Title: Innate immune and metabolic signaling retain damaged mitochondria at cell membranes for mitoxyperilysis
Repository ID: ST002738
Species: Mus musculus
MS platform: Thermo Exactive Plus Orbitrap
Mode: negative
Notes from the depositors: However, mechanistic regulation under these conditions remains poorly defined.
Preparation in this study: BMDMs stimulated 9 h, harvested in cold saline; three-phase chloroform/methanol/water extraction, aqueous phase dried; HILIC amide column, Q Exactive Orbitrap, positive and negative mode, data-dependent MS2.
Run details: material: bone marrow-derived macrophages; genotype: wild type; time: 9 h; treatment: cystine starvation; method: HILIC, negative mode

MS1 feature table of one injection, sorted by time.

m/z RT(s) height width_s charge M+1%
185.1547 311 1.2e6 12 - -
100.0040 311 1.0e6 7 - -
199.1339 311 7.8e5 7 - -
155.1078 311 4.9e5 7 - -
137.9866 311 4.1e5 14 - -
241.1806 311 2.5e5 16 - -
169.1235 311 2.4e5 16 - -
168.9894 311 2.0e5 19 - -
173.0819 314 1.2e6 12 - -
202.0543 314 1.1e6 9 - -
281.2483 314 1.1e6 31 - -
87.0449 314 1.1e6 14 - -
199.0975 314 1.1e6 12 - -
335.1076 314 1.0e6 7 - -
265.1078 314 9.8e5 7 - -
231.1237 314 9.5e5 9 - -
239.0594 314 9.3e5 12 - -
197.0817 314 9.1e5 19 - -
145.0506 314 8.8e5 14 - -
217.1080 314 8.7e5 9 - -
199.1703 314 8.7e5 14 - -
265.0748 314 8.6e5 9 - -
215.0924 314 8.6e5 9 - -
241.9962 314 8.4e5 9 - -
183.1026 314 8.3e5 12 - -
455.2413 314 8.3e5 12 - -
215.1288 314 8.2e5 9 - -
269.2118 314 8.2e5 9 - -
227.1287 314 8.1e5 9 - -
243.1235 314 7.8e5 9 - -
213.1496 314 7.2e5 7 - -
229.1442 314 6.6e5 9 - -
213.1131 314 6.6e5 14 - -
99.0451 314 6.4e5 9 - -
141.0921 314 6.3e5 9 - -
397.1652 314 6.3e5 9 - -
153.0920 314 6.3e5 14 - -
257.1391 314 6.0e5 12 - -
127.0401 314 5.9e5 12 - -
91.0552 314 5.7e5 7 - -
